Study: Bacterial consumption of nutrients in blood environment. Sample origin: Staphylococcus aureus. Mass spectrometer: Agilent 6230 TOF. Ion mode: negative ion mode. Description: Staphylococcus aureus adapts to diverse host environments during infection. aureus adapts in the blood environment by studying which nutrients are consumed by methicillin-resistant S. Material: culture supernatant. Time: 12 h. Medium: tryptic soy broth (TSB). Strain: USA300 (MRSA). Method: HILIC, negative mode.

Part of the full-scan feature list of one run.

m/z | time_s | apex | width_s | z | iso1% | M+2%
526.317 | 304 | 1.5e4 | 7 | - | - | -
522.248 | 304 | 1.4e4 | 4 | - | - | -
559.295 | 304 | 1.4e4 | 5 | - | - | -
536.264 | 304 | 1.2e4 | 5 | - | - | -
689.368 | 304 | 1.2e4 | 19 | - | - | -
752.390 | 304 | 1.2e4 | 6 | - | - | -
609.308 | 304 | 1.0e4 | 5 | - | - | -
637.322 | 304 | 9.7e3 | 6 | - | - | -
392.114 | 305 | 4.1e4 | 6 | - | - | -
439.198 | 305 | 3.5e4 | 6 | - | - | -
518.310 | 305 | 3.1e4 | 11 | - | - | -
361.154 | 305 | 2.7e4 | 5 | - | - | -
423.197 | 305 | 2.7e4 | 4 | - | - | -
405.222 | 305 | 2.4e4 | 17 | - | - | -
172.020 | 305 | 1.9e4 | 4 | - | - | -
719.375 | 305 | 1.8e4 | 6 | - | - | -
705.354 | 305 | 1.7e4 | 5 | - | - | -
592.294 | 305 | 1.7e4 | 4 | - | - | -
452.188 | 305 | 1.5e4 | 5 | - | - | -
651.338 | 305 | 1.5e4 | 17 | - | - | -
340.133 | 305 | 1.3e4 | 5 | - | - | -
691.353 | 305 | 1.2e4 | 9 | - | - | -
672.381 | 305 | 1.0e4 | 10 | - | - | -
772.429 | 305 | 8.8e3 | 5 | - | - | -
802.429 | 305 | 8.7e3 | 4 | - | - | -
804.412 | 305 | 8.5e3 | 5 | - | - | -
516.271 | 306 | 3.0e4 | 5 | - | - | -
682.377 | 306 | 2.7e4 | 4 | - | - | -
448.227 | 306 | 2.6e4 | 6 | - | - | -
404.136 | 306 | 2.0e4 | 7 | - | - | -
564.286 | 306 | 2.0e4 | 18 | - | - | -
677.358 | 306 | 1.9e4 | 8 | - | - | -
661.385 | 306 | 1.8e4 | 10 | - | - | -
658.342 | 306 | 1.7e4 | 6 | - | - | -
276.092 | 306 | 1.7e4 | 4 | - | - | -
659.353 | 306 | 1.4e4 | 5 | - | - | -
762.421 | 306 | 9.2e3 | 4 | - | - | -
776.414 | 306 | 8.4e3 | 5 | - | - | -
748.403 | 306 | 8.0e3 | 4 | - | - | -
562.296 | 307 | 3.5e4 | 6 | - | - | -
714.435 | 307 | 3.0e4 | 6 | - | - | -
746.409 | 307 | 1.2e4 | 5 | - | - | -
730.397 | 307 | 9.4e3 | 5 | - | - | -
504.297 | 308 | 3.9e4 | 6 | - | - | -
670.403 | 308 | 2.8e4 | 12 | - | - | -
767.465 | 308 | 2.2e4 | 4 | 1 | 49 | -
843.476 | 308 | 1.6e4 | 4 | 1 | 46 | -
357.210 | 309 | 1.4e4 | 8 | - | - | -
258.145 | 310 | 4.6e4 | 4 | - | - | -
203.102 | 310 | 4.3e4 | 5 | - | - | -
304.150 | 310 | 3.8e4 | 6 | - | - | -
551.317 | 310 | 3.3e4 | 5 | - | - | -
437.272 | 310 | 2.6e4 | 8 | - | - | -
482.296 | 310 | 2.3e4 | 4 | - | - | -
274.139 | 310 | 1.6e4 | 5 | - | - | -
159.076 | 311 | 4.3e4 | 4 | - | - | -
214.032 | 311 | 4.1e4 | 4 | - | - | -
451.215 | 311 | 3.7e4 | 7 | - | - | -
284.160 | 311 | 3.6e4 | 3 | - | - | -
295.139 | 311 | 3.6e4 | 4 | - | - | -
704.359 | 311 | 2.2e4 | 3 | - | - | -
386.156 | 311 | 1.7e4 | 5 | - | - | -
145.061 | 311 | 1.1e4 | 3 | - | - | -
271.091 | 311 | 9.8e3 | 3 | - | - | -
363.125 | 311 | 9.7e3 | 4 | - | - | -
477.233 | 311 | 9.1e3 | 3 | - | - | -
200.017 | 311 | 7.4e3 | 7 | - | - | -
683.380 | 311 | 7.0e3 | 6 | - | - | -
304.002 | 312 | 3.2e4 | 4 | - | - | -
236.014 | 312 | 2.8e4 | 5 | - | - | -
371.989 | 312 | 2.3e4 | 4 | - | - | -
643.938 | 312 | 2.3e4 | 4 | - | - | -
162.067 | 312 | 2.1e4 | 4 | - | - | -
507.964 | 312 | 2.0e4 | 4 | - | - | -
439.977 | 312 | 2.0e4 | 4 | - | - | -
711.926 | 312 | 1.9e4 | 4 | - | - | -
575.952 | 312 | 1.9e4 | 4 | - | - | -
779.913 | 312 | 1.5e4 | 4 | - | - | -
132.922 | 312 | 7.6e3 | 7 | - | - | -
718.398 | 312 | 6.9e3 | 6 | - | - | -
697.912 | 312 | 5.9e3 | 3 | - | - | -
425.961 | 312 | 5.9e3 | 4 | - | - | -
561.937 | 312 | 5.5e3 | 3 | - | - | -
268.004 | 312 | 5.1e3 | 4 | - | - | -
996.821 | 314 | 4.1e4 | 43 | 1 | 19 | -
1064.808 | 314 | 3.5e4 | 28 | 1 | 26 | -
1132.796 | 314 | 3.2e4 | 24 | 1 | 27 | -
690.878 | 314 | 2.9e4 | 47 | - | - | -
826.853 | 314 | 2.5e4 | 47 | 1 | 16 | -
622.891 | 314 | 2.4e4 | 51 | 1 | 9 | -
894.840 | 314 | 2.4e4 | 44 | 1 | 18 | -
962.828 | 314 | 2.0e4 | 27 | - | - | -
1030.815 | 314 | 2.0e4 | 6 | - | - | -
793.362 | 314 | 8.4e3 | 43 | 2 | 151 | -
861.349 | 314 | 8.3e3 | 26 | - | - | -
1099.308 | 314 | 8.2e3 | 6 | - | - | -
929.335 | 314 | 7.8e3 | 28 | 2 | 125 | -
827.356 | 314 | 7.6e3 | 45 | 2 | 51 | -
997.326 | 314 | 7.0e3 | 6 | 2 | 112 | -
554.904 | 314 | 6.2e3 | 46 | - | - | -
